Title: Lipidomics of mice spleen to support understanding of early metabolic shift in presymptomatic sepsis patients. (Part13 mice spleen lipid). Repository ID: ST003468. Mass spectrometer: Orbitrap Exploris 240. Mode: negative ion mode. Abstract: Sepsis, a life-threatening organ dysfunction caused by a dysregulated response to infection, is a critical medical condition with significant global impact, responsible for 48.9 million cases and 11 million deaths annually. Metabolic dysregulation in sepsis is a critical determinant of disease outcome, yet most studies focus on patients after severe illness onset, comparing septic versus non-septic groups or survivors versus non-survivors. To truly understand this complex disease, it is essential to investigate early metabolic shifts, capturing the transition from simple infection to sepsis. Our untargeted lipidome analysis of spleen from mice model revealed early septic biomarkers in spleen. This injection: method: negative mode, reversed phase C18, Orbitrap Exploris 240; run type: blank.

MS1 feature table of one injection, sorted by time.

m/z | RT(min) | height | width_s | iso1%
276.896 | 1.67 | 2.7e4 | 31 | -
213.873 | 1.69 | 2.7e4 | 7 | -
628.806 | 1.70 | 2.7e4 | 62 | -
784.764 | 1.70 | 2.5e4 | 27 | -
262.857 | 1.70 | 2.5e4 | 10 | -
680.756 | 1.71 | 2.3e4 | 13 | -
438.894 | 1.71 | 2.3e4 | 11 | -
309.174 | 1.72 | 2.4e4 | 44 | -
295.043 | 1.75 | 4.4e4 | 85 | -
361.889 | 1.75 | 2.5e4 | 29 | -
588.820 | 1.76 | 2.8e4 | 31 | -
253.960 | 1.79 | 2.8e4 | 19 | -
306.919 | 1.79 | 2.5e4 | 20 | -
491.998 | 1.80 | 3.4e4 | 3 | -
277.821 | 1.81 | 2.4e4 | 11 | -
774.808 | 1.81 | 2.3e4 | 4 | -
684.827 | 1.82 | 2.6e4 | 23 | -
275.879 | 1.82 | 2.4e4 | 31 | -
644.850 | 1.82 | 2.3e4 | 9 | -
635.759 | 1.83 | 3.2e4 | 29 | -
306.909 | 1.83 | 2.5e4 | 25 | -
258.959 | 1.83 | 2.3e4 | 27 | -
505.802 | 1.84 | 4.8e4 | 22 | -
603.809 | 1.86 | 3.2e4 | 75 | -
405.863 | 1.86 | 2.3e4 | 35 | -
388.874 | 1.88 | 4.8e4 | 106 | -
462.116 | 1.88 | 2.8e4 | 9 | -
281.950 | 1.89 | 2.4e4 | 74 | -
683.172 | 1.89 | 2.4e4 | 8 | -
254.924 | 1.89 | 2.4e4 | 13 | -
774.746 | 1.89 | 2.4e4 | 15 | -
726.123 | 1.90 | 2.6e4 | 31 | -
566.773 | 1.90 | 2.3e4 | 4 | -
344.885 | 1.94 | 2.7e4 | 7 | -
519.850 | 1.94 | 2.4e4 | 15 | -
706.759 | 1.95 | 3.4e4 | 37 | -
680.756 | 1.96 | 2.7e4 | 19 | -
225.002 | 1.98 | 2.3e4 | 31 | -
212.929 | 1.99 | 3.2e4 | 61 | -
301.863 | 1.99 | 2.9e4 | 41 | -
655.976 | 2.00 | 2.8e4 | 10 | -
637.052 | 2.00 | 2.6e4 | 5 | -
458.861 | 2.00 | 2.5e4 | 47 | -
720.010 | 2.01 | 4.8e4 | 5 | -
722.009 | 2.01 | 3.3e4 | 4 | -
616.840 | 2.01 | 3.1e4 | 35 | -
368.889 | 2.01 | 2.5e4 | 46 | -
211.949 | 2.02 | 4.2e4 | 25 | -
668.033 | 2.02 | 3.6e4 | 3 | -
695.111 | 2.02 | 3.3e4 | 3 | -
784.764 | 2.02 | 2.5e4 | 19 | -
719.091 | 2.03 | 4.9e4 | 5 | -
722.795 | 2.03 | 3.1e4 | 27 | -
280.825 | 2.03 | 2.5e4 | 48 | -
241.882 | 2.03 | 2.3e4 | 17 | -
658.004 | 2.04 | 3.8e4 | 4 | -
648.790 | 2.04 | 2.8e4 | 15 | -
355.028 | 2.04 | 2.4e4 | 19 | -
519.850 | 2.04 | 2.3e4 | 15 | -
637.762 | 2.05 | 2.6e4 | 7 | -
650.791 | 2.10 | 2.2e4 | 10 | -
220.986 | 2.12 | 2.9e4 | 47 | -
293.884 | 2.13 | 2.9e4 | 11 | -
437.814 | 2.13 | 2.3e4 | 37 | -
951.234 | 2.14 | 2.9e4 | 9 | -
728.051 | 2.14 | 2.8e4 | 6 | -
253.960 | 2.14 | 2.3e4 | 21 | -
297.243 | 2.15 | 2.3e4 | 3 | -
716.778 | 2.16 | 3.6e4 | 92 | -
690.778 | 2.16 | 2.3e4 | 9 | -
201.822 | 2.16 | 2.3e4 | 71 | -
466.161 | 2.16 | 2.3e4 | 24 | -
515.114 | 2.17 | 4.3e4 | 7 | -
573.789 | 2.17 | 2.6e4 | 34 | -
458.129 | 2.19 | 3.6e4 | 6 | -
495.109 | 2.19 | 3.5e4 | 12 | -
513.117 | 2.19 | 3.4e4 | 4 | -
774.746 | 2.19 | 3.0e4 | 17 | -
284.950 | 2.19 | 2.9e4 | 90 | -
768.791 | 2.20 | 3.7e4 | 14 | -
381.858 | 2.20 | 2.3e4 | 17 | -
436.817 | 2.20 | 2.3e4 | 5 | -
223.848 | 2.21 | 2.4e4 | 23 | -
528.863 | 2.22 | 3.4e4 | 8 | -
799.141 | 2.22 | 2.9e4 | 40 | -
225.002 | 2.22 | 2.5e4 | 22 | -
238.875 | 2.22 | 2.5e4 | 16 | -
361.889 | 2.22 | 2.4e4 | 24 | -
328.753 | 2.23 | 2.5e4 | 8 | -
513.169 | 2.25 | 3.4e4 | 15 | -
625.803 | 2.25 | 2.6e4 | 45 | -
672.026 | 2.25 | 2.5e4 | 5 | -
320.849 | 2.25 | 2.2e4 | 21 | -
247.840 | 2.28 | 2.7e4 | 13 | -
525.168 | 2.28 | 2.5e4 | 3 | -
324.882 | 2.28 | 2.4e4 | 19 | -
487.194 | 2.29 | 2.8e4 | 3 | -
726.123 | 2.30 | 2.4e4 | 17 | -
736.017 | 2.30 | 2.3e4 | 8 | -
660.763 | 2.31 | 2.3e4 | 5 | -
734.019 | 2.33 | 2.5e4 | 4 | -
405.863 | 2.33 | 2.3e4 | 9 | -
212.946 | 2.34 | 3.3e4 | 44 | -
680.756 | 2.34 | 2.6e4 | 17 | -
644.850 | 2.34 | 2.5e4 | 14 | -
230.874 | 2.34 | 2.5e4 | 12 | -
598.007 | 2.35 | 4.4e4 | 16 | -
221.850 | 2.35 | 2.4e4 | 69 | -
648.790 | 2.36 | 3.5e4 | 25 | -
776.038 | 2.36 | 3.2e4 | 3 | -
597.010 | 2.36 | 3.1e4 | 9 | -
774.039 | 2.36 | 2.9e4 | 5 | -
607.328 | 2.36 | 2.4e4 | 14 | -
311.259 | 2.36 | 2.4e4 | 3 | -
652.104 | 2.38 | 3.2e4 | 19 | -
272.959 | 2.38 | 2.3e4 | 7 | -
627.981 | 2.39 | 3.2e4 | 7 | -
312.856 | 2.39 | 2.7e4 | 105 | -
615.956 | 2.40 | 4.8e4 | 7 | 56
716.778 | 2.40 | 3.0e4 | 54 | -
755.115 | 2.40 | 3.0e4 | 5 | -
590.835 | 2.40 | 2.3e4 | 7 | -
608.060 | 2.42 | 4.2e4 | 5 | -
625.984 | 2.42 | 3.8e4 | 7 | 58
810.037 | 2.44 | 2.6e4 | 7 | -
722.794 | 2.46 | 3.0e4 | 15 | -
359.871 | 2.48 | 3.3e4 | 9 | -
622.856 | 2.48 | 2.6e4 | 69 | -
305.216 | 2.48 | 2.4e4 | 13 | -
440.829 | 2.49 | 2.8e4 | 5 | -
203.060 | 2.49 | 2.5e4 | 13 | -
588.820 | 2.53 | 3.1e4 | 65 | -
535.822 | 2.53 | 2.4e4 | 10 | -
521.846 | 2.54 | 2.4e4 | 5 | -
294.954 | 2.55 | 2.5e4 | 27 | -
452.844 | 2.57 | 3.5e4 | 21 | -
628.807 | 2.59 | 2.9e4 | 3 | -
222.028 | 2.59 | 2.6e4 | 24 | -
573.789 | 2.59 | 2.4e4 | 35 | -
638.772 | 2.60 | 2.7e4 | 33 | -
492.831 | 2.61 | 4.0e4 | 5 | -
706.758 | 2.61 | 2.8e4 | 23 | -
644.850 | 2.61 | 2.5e4 | 19 | -
506.132 | 2.61 | 2.4e4 | 19 | -
607.060 | 2.62 | 2.7e4 | 3 | -
387.097 | 2.62 | 2.3e4 | 15 | -
661.997 | 2.67 | 2.8e4 | 19 | -
291.884 | 2.69 | 3.9e4 | 72 | -
528.863 | 2.69 | 2.4e4 | 29 | -
250.847 | 2.69 | 2.3e4 | 19 | -
745.138 | 2.71 | 3.1e4 | 37 | -
424.843 | 2.71 | 2.6e4 | 23 | -
440.829 | 2.71 | 2.6e4 | 8 | -
257.958 | 2.73 | 2.8e4 | 10 | -
213.873 | 2.73 | 2.5e4 | 6 | -
607.329 | 2.73 | 2.2e4 | 7 | -
492.898 | 2.74 | 2.2e4 | 29 | -
223.899 | 2.78 | 3.0e4 | 21 | -
879.215 | 2.78 | 2.7e4 | 11 | -
514.833 | 2.79 | 2.7e4 | 16 | -
521.846 | 2.81 | 2.8e4 | 30 | -
309.895 | 2.82 | 2.4e4 | 13 | -
381.280 | 2.83 | 3.5e4 | 4 | -
262.857 | 2.84 | 4.3e4 | 3 | -
384.161 | 2.84 | 4.3e4 | 3 | -
361.889 | 2.84 | 3.4e4 | 15 | -
312.739 | 2.84 | 3.1e4 | 12 | -
314.736 | 2.84 | 3.0e4 | 35 | -
589.832 | 2.84 | 2.8e4 | 9 | -
242.888 | 2.84 | 2.4e4 | 4 | -
277.821 | 2.84 | 2.4e4 | 9 | -
299.919 | 2.84 | 2.4e4 | 5 | -
213.873 | 2.85 | 3.4e4 | 10 | -
616.839 | 2.85 | 2.7e4 | 13 | -
690.777 | 2.85 | 2.3e4 | 9 | -
275.879 | 2.85 | 2.2e4 | 22 | -
257.955 | 2.87 | 2.9e4 | 35 | -
343.910 | 2.88 | 2.9e4 | 17 | -
447.972 | 2.88 | 2.6e4 | 39 | -
346.881 | 2.88 | 2.6e4 | 3 | -
354.914 | 2.88 | 2.5e4 | 10 | -
208.936 | 2.89 | 2.3e4 | 44 | -
453.858 | 2.90 | 2.5e4 | 27 | -
488.828 | 2.91 | 2.4e4 | 9 | -
323.997 | 2.92 | 3.6e4 | 25 | -
722.794 | 2.92 | 2.6e4 | 19 | -
324.882 | 2.92 | 2.6e4 | 33 | -
381.859 | 2.92 | 2.3e4 | 18 | -
655.159 | 2.93 | 5.3e4 | 7 | -
732.022 | 2.93 | 3.2e4 | 3 | 67
793.110 | 2.93 | 3.2e4 | 3 | -
445.085 | 2.93 | 2.5e4 | 9 | -
440.909 | 2.93 | 2.3e4 | 9 | -
389.891 | 2.94 | 3.2e4 | 9 | -
457.879 | 2.94 | 3.0e4 | 32 | -
276.896 | 2.94 | 2.8e4 | 6 | -
769.130 | 2.94 | 2.7e4 | 3 | -
742.051 | 2.94 | 2.6e4 | 4 | -
238.875 | 2.94 | 2.4e4 | 21 | -
566.834 | 2.94 | 2.4e4 | 7 | -
223.848 | 2.94 | 2.4e4 | 40 | -
267.848 | 2.95 | 3.6e4 | 47 | -
657.157 | 2.96 | 3.6e4 | 7 | -
656.160 | 2.96 | 3.2e4 | 21 | -
492.831 | 2.96 | 3.1e4 | 25 | -
307.856 | 2.96 | 3.1e4 | 26 | -
603.810 | 2.96 | 2.8e4 | 26 | -
628.806 | 2.99 | 2.5e4 | 27 | -
484.163 | 3.02 | 3.8e4 | 6 | -
518.141 | 3.03 | 3.8e4 | 3 | -
686.772 | 3.03 | 2.7e4 | 7 | -
216.781 | 3.03 | 2.7e4 | 52 | -
214.783 | 3.03 | 2.6e4 | 13 | -
428.100 | 3.04 | 5.1e4 | 4 | -
355.158 | 3.04 | 4.4e4 | 4 | -
476.085 | 3.04 | 4.2e4 | 5 | -
492.898 | 3.04 | 3.0e4 | 17 | -
374.132 | 3.04 | 2.9e4 | 7 | -
661.997 | 3.04 | 2.8e4 | 15 | -
802.072 | 3.04 | 2.5e4 | 7 | -
405.863 | 3.04 | 2.3e4 | 9 | -
414.079 | 3.05 | 3.7e4 | 5 | -
478.083 | 3.05 | 3.6e4 | 4 | -
634.761 | 3.05 | 2.7e4 | 42 | -
203.060 | 3.05 | 2.6e4 | 7 | -
467.190 | 3.06 | 4.1e4 | 5 | -
280.825 | 3.08 | 2.9e4 | 62 | -
363.891 | 3.08 | 2.6e4 | 13 | -
241.883 | 3.08 | 2.4e4 | 12 | -
535.289 | 3.09 | 3.5e4 | 68 | -
227.493 | 3.09 | 2.5e4 | 109 | -
774.806 | 3.09 | 2.4e4 | 3 | -
293.884 | 3.09 | 2.2e4 | 43 | -
672.026 | 3.10 | 2.3e4 | 10 | -
273.918 | 3.12 | 3.0e4 | 54 | -
384.875 | 3.12 | 2.9e4 | 10 | -
566.835 | 3.12 | 2.8e4 | 24 | -
343.909 | 3.13 | 3.4e4 | 24 | -
281.950 | 3.13 | 2.7e4 | 37 | -
544.184 | 3.14 | 3.5e4 | 51 | -
379.156 | 3.14 | 2.8e4 | 10 | -
458.128 | 3.14 | 2.6e4 | 15 | -
305.900 | 3.14 | 2.3e4 | 16 | -
258.916 | 3.14 | 2.2e4 | 60 | -
543.145 | 3.15 | 5.0e4 | 3 | -
353.200 | 3.15 | 2.9e4 | 22 | -
395.909 | 3.15 | 2.6e4 | 23 | -
706.758 | 3.15 | 2.5e4 | 9 | -
603.809 | 3.15 | 2.5e4 | 14 | -
254.924 | 3.15 | 2.4e4 | 15 | -
473.269 | 3.16 | 3.1e4 | 3 | -
480.170 | 3.16 | 2.5e4 | 3 | -
562.149 | 3.16 | 2.3e4 | 4 | -
544.140 | 3.17 | 4.5e4 | 4 | -
516.147 | 3.17 | 3.7e4 | 3 | -
309.174 | 3.17 | 3.2e4 | 54 | -
505.171 | 3.17 | 2.9e4 | 3 | -
546.136 | 3.17 | 2.8e4 | 3 | -
626.253 | 3.17 | 2.8e4 | 36 | -
466.161 | 3.17 | 2.5e4 | 28 | -
564.148 | 3.19 | 2.5e4 | 17 | -
337.205 | 3.19 | 2.3e4 | 15 | -
393.171 | 3.19 | 2.3e4 | 23 | -
587.978 | 3.20 | 3.1e4 | 47 | -
411.881 | 3.20 | 2.3e4 | 7 | -
500.141 | 3.22 | 3.0e4 | 19 | -
674.032 | 3.23 | 4.1e4 | 4 | -
676.031 | 3.24 | 3.4e4 | 3 | -
672.026 | 3.24 | 3.3e4 | 16 | -
652.105 | 3.24 | 2.4e4 | 10 | -
660.000 | 3.25 | 4.6e4 | 7 | 43
513.169 | 3.25 | 3.6e4 | 55 | -
663.997 | 3.25 | 2.6e4 | 6 | -
578.086 | 3.25 | 2.5e4 | 19 | -
305.216 | 3.25 | 2.3e4 | 28 | -
670.028 | 3.26 | 4.2e4 | 8 | -
445.085 | 3.26 | 2.8e4 | 15 | -
281.854 | 3.29 | 2.3e4 | 37 | -
263.772 | 3.29 | 2.3e4 | 8 | -
465.247 | 3.30 | 3.0e4 | 41 | -
336.931 | 3.30 | 2.4e4 | 36 | -
514.893 | 3.30 | 2.3e4 | 21 | -
848.058 | 3.31 | 3.4e4 | 5 | 76
299.919 | 3.32 | 2.5e4 | 25 | -
522.195 | 3.33 | 4.7e4 | 31 | -
412.192 | 3.33 | 2.7e4 | 30 | -
238.858 | 3.33 | 2.3e4 | 29 | -
258.819 | 3.33 | 2.3e4 | 6 | -
355.158 | 3.33 | 2.2e4 | 10 | -
595.122 | 3.34 | 3.6e4 | 19 | -
517.112 | 3.35 | 2.8e4 | 22 | -
223.899 | 3.35 | 2.7e4 | 38 | -
426.103 | 3.36 | 2.4e4 | 18 | -
679.945 | 3.39 | 4.1e4 | 5 | -
681.942 | 3.39 | 3.7e4 | 5 | -
589.833 | 3.39 | 2.8e4 | 35 | -
722.795 | 3.39 | 2.8e4 | 42 | -
371.841 | 3.39 | 2.6e4 | 7 | -
238.932 | 3.39 | 2.3e4 | 17 | -
241.883 | 3.40 | 3.0e4 | 36 | -
569.846 | 3.40 | 2.9e4 | 29 | -
222.028 | 3.42 | 2.4e4 | 42 | -
609.826 | 3.42 | 2.3e4 | 5 | -
495.108 | 3.43 | 4.3e4 | 62 | -
573.790 | 3.43 | 3.0e4 | 7 | -
515.115 | 3.44 | 3.2e4 | 41 | -
261.775 | 3.44 | 3.1e4 | 19 | -
214.783 | 3.44 | 2.4e4 | 7 | -
305.900 | 3.44 | 2.3e4 | 22 | -
508.816 | 3.46 | 2.9e4 | 11 | -
576.174 | 3.46 | 2.7e4 | 40 | -
514.164 | 3.47 | 3.6e4 | 55 | -
359.871 | 3.47 | 3.2e4 | 30 | -
951.234 | 3.47 | 2.5e4 | 26 | -
660.825 | 3.48 | 2.3e4 | 29 | -
355.158 | 3.50 | 2.7e4 | 40 | -
576.802 | 3.50 | 2.6e4 | 17 | -
225.002 | 3.50 | 2.4e4 | 6 | -
233.915 | 3.51 | 3.0e4 | 100 | -
879.214 | 3.51 | 2.7e4 | 50 | -
362.941 | 3.51 | 2.4e4 | 7 | -
491.359 | 3.52 | 2.6e4 | 18 | -
316.948 | 3.53 | 3.2e4 | 18 | -
737.016 | 3.53 | 2.8e4 | 8 | -
443.831 | 3.53 | 2.4e4 | 22 | -
280.905 | 3.54 | 2.3e4 | 14 | -
563.833 | 3.55 | 2.5e4 | 14 | -
257.955 | 3.56 | 2.5e4 | 15 | -
686.772 | 3.57 | 2.4e4 | 9 | -
681.078 | 3.58 | 3.0e4 | 3 | -
275.906 | 3.62 | 3.0e4 | 27 | -
210.884 | 3.62 | 2.5e4 | 26 | -
564.148 | 3.63 | 2.4e4 | 12 | -
355.855 | 3.64 | 2.6e4 | 7 | -
680.757 | 3.64 | 2.4e4 | 8 | -
262.857 | 3.65 | 2.5e4 | 11 | -
298.156 | 3.65 | 2.4e4 | 36 | -
280.941 | 3.65 | 2.3e4 | 5 | -
573.789 | 3.66 | 3.1e4 | 10 | -
878.216 | 3.66 | 3.0e4 | 38 | -
238.858 | 3.66 | 2.6e4 | 14 | -
411.882 | 3.66 | 2.3e4 | 9 | -
381.859 | 3.66 | 2.3e4 | 61 | -
744.047 | 3.68 | 2.7e4 | 13 | -
606.195 | 3.69 | 2.8e4 | 37 | -
323.997 | 3.69 | 2.3e4 | 16 | -
426.103 | 3.69 | 2.3e4 | 7 | -
541.839 | 3.72 | 3.5e4 | 14 | -
488.828 | 3.74 | 3.4e4 | 43 | -
389.891 | 3.74 | 3.2e4 | 48 | -
466.161 | 3.74 | 2.9e4 | 48 | -
277.821 | 3.74 | 2.8e4 | 79 | -
223.848 | 3.74 | 2.6e4 | 42 | -
564.830 | 3.74 | 2.6e4 | 11 | -
868.048 | 3.74 | 2.6e4 | 3 | -
719.148 | 3.75 | 5.2e4 | 4 | -
387.097 | 3.75 | 4.8e4 | 5 | -
867.128 | 3.75 | 4.1e4 | 5 | -
843.148 | 3.75 | 3.8e4 | 3 | -
319.889 | 3.75 | 3.7e4 | 14 | -
670.027 | 3.75 | 3.6e4 | 7 | -
491.830 | 3.75 | 2.6e4 | 36 | -
393.171 | 3.75 | 2.6e4 | 38 | -
721.147 | 3.76 | 4.9e4 | 3 | -
806.042 | 3.76 | 4.9e4 | 5 | 70
495.844 | 3.76 | 4.9e4 | 5 | -
315.075 | 3.76 | 4.2e4 | 11 | -
327.921 | 3.76 | 3.0e4 | 87 | -
227.495 | 3.76 | 2.8e4 | 28 | -
221.850 | 3.76 | 2.8e4 | 30 | -
458.128 | 3.76 | 2.7e4 | 3 | -
854.041 | 3.76 | 2.4e4 | 3 | -
236.759 | 3.76 | 2.3e4 | 11 | -
506.132 | 3.77 | 3.2e4 | 20 | -
748.745 | 3.77 | 3.0e4 | 11 | -
384.875 | 3.77 | 2.8e4 | 44 | -
587.978 | 3.77 | 2.8e4 | 15 | -
564.148 | 3.77 | 2.8e4 | 32 | -
584.206 | 3.77 | 2.7e4 | 11 | -
686.772 | 3.78 | 2.5e4 | 19 | -
280.941 | 3.78 | 2.2e4 | 21 | -
460.875 | 3.80 | 2.9e4 | 22 | -
876.091 | 3.80 | 2.3e4 | 3 | -
517.833 | 3.81 | 2.4e4 | 5 | -
576.175 | 3.81 | 2.3e4 | 8 | -
492.831 | 3.83 | 2.7e4 | 31 | -
462.879 | 3.83 | 2.3e4 | 34 | -
722.795 | 3.86 | 2.8e4 | 9 | -
302.899 | 3.87 | 2.6e4 | 18 | -
508.816 | 3.93 | 2.9e4 | 12 | -
343.894 | 3.93 | 2.3e4 | 11 | -
596.010 | 3.94 | 3.4e4 | 100 | -
661.997 | 3.94 | 2.6e4 | 44 | -
441.892 | 3.95 | 3.1e4 | 11 | -
258.916 | 3.95 | 2.4e4 | 13 | -
233.930 | 3.96 | 2.9e4 | 7 | -
617.226 | 3.97 | 2.3e4 | 17 | -
280.905 | 3.98 | 2.4e4 | 17 | -
426.103 | 3.99 | 2.5e4 | 25 | -
656.160 | 4.00 | 2.8e4 | 24 | -
